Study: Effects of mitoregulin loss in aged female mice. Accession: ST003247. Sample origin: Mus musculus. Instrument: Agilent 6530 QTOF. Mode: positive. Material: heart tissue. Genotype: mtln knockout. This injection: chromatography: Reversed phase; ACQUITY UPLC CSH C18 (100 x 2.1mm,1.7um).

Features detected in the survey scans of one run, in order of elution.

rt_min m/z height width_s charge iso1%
15.13 1097.040 2.8e3 5 - -
15.13 1207.135 2.1e3 6 1 79
15.13 919.881 2.1e3 11 - -
15.14 1223.132 3.3e3 6 1 95
15.14 1111.047 2.6e3 5 1 91
15.14 971.897 2.5e3 17 - -
15.14 1007.916 2.1e3 14 - -
15.14 1149.065 2.0e3 6 1 69
15.14 957.891 1.9e3 11 - -
15.14 943.875 1.8e3 14 - -
15.16 1345.236 1.2e4 4 1 107
15.16 983.901 2.3e3 14 - -
15.16 995.907 1.9e3 13 - -
15.17 1151.055 1.1e4 6 1 91
15.17 1066.960 8.6e3 7 1 82
15.17 1137.042 7.6e3 7 1 91
15.17 1329.237 2.6e3 5 1 97
15.17 976.956 1.9e3 6 - -
15.17 1009.927 1.7e3 16 1 86
15.18 1151.062 1.2e4 9 1 85
15.18 647.459 7.5e3 119 - -
15.18 1073.030 1.8e3 11 - -
15.18 1021.939 1.7e3 9 1 87
15.18 1315.231 1.7e3 4 1 40
15.19 1125.056 9.3e3 4 1 75
15.19 1099.046 3.6e3 6 1 89
15.19 1209.146 3.4e3 6 1 85
15.19 240.153 2.4e3 15 - -
15.19 1183.128 1.9e3 6 1 77
15.20 806.571 2.3e3 84 1 50
15.20 1177.081 1.8e3 9 1 71
15.22 765.578 4.3e3 154 - -
15.22 648.463 3.5e3 117 - -
15.22 529.448 1.9e3 14 - -
15.23 1140.072 2.5e3 4 - -
15.23 986.915 2.1e3 17 - -
15.23 1113.057 1.9e3 10 1 86
15.23 238.212 1.8e3 59 - -
15.24 1291.180 9.6e3 4 1 99
15.25 1198.146 1.9e3 8 1 56
15.26 1399.310 1.0e4 5 1 115
15.26 1153.081 7.3e3 6 1 82
15.26 1127.068 6.2e3 6 1 81
15.26 1179.091 2.9e3 6 1 90
15.26 1101.050 2.5e3 9 1 89
15.26 1237.176 2.5e3 5 1 79
15.26 1223.159 2.4e3 6 1 84
15.26 1211.158 2.2e3 9 1 83
15.26 284.179 1.9e3 17 - -
15.29 987.927 2.1e3 16 - -
15.30 1167.099 1.8e3 6 1 79
15.30 1141.087 1.8e3 8 1 91
15.32 326.254 2.2e3 154 1 25
15.32 1225.173 1.7e3 7 1 75
15.33 1155.098 3.8e3 9 1 93
15.33 1359.243 3.7e3 5 1 104
15.33 1181.119 3.1e3 6 1 89
15.33 1130.080 2.1e3 4 1 48
15.38 172.883 2.7e3 171 - -
15.41 1183.128 2.1e3 9 1 76
15.46 107.967 3.2e3 145 - -
15.51 1505.352 2.0e3 5 1 123
15.51 284.179 1.7e3 9 - -
15.54 388.255 2.7e3 156 - -
15.61 1573.413 4.1e3 5 1 118
15.67 289.293 4.5e3 154 - -
15.68 196.128 1.7e3 47 - -
15.71 317.324 2.5e3 154 - -
15.97 330.335 2.7e3 154 - -
16.03 316.321 1.0e4 154 - -
16.03 516.427 1.7e3 153 - -
16.07 228.105 3.5e3 155 - -
16.31 492.405 3.1e3 154 - -
16.55 216.922 2.3e3 114 - -
16.57 548.504 8.9e3 153 - -
16.70 487.393 2.1e3 153 - -
16.87 356.352 2.7e3 154 - -
16.96 104.134 7.7e3 185 - -
16.99 358.367 2.7e3 154 - -
17.03 240.228 1.7e3 55 - -
17.09 549.507 3.8e3 153 - -
17.16 663.454 2.0e3 154 - -
17.21 501.409 3.5e3 152 - -
17.22 332.164 3.0e3 154 - -
17.25 529.441 2.5e3 143 - -
17.32 391.285 4.7e3 154 - -
17.35 331.160 2.1e4 154 - -
17.37 226.212 2.3e3 136 - -
17.41 241.222 3.5e3 154 1 14
17.43 515.425 3.7e3 151 - -
17.48 239.224 1.0e4 154 - -
17.51 266.243 2.4e3 149 - -
17.53 680.482 2.6e3 155 1 53
17.58 225.209 1.3e4 154 - -
17.60 227.206 4.7e3 154 - -
17.60 132.139 2.8e3 190 - -
17.60 113.108 2.6e3 58 - -
17.61 242.284 4.2e3 154 1 23
17.62 261.131 1.5e4 103 1 13
17.63 305.157 5.1e3 75 - -
17.64 217.104 2.1e4 68 1 10
17.64 226.951 8.5e3 7 - -
17.64 365.107 5.3e3 5 - -
17.64 362.926 2.3e3 5 - -
17.64 277.104 2.2e3 9 - -
17.64 430.917 2.2e3 8 - -
17.64 158.963 2.2e3 13 - -
17.66 146.165 3.3e3 4 - -
17.66 233.078 3.3e3 8 - -
17.66 430.913 2.2e3 6 - -
17.66 566.888 2.2e3 4 - -
17.66 527.159 2.1e3 4 - -
17.66 498.901 2.0e3 6 - -
17.66 702.864 1.7e3 4 - -
17.66 381.080 1.7e3 6 - -
17.69 140.068 1.8e3 8 - -
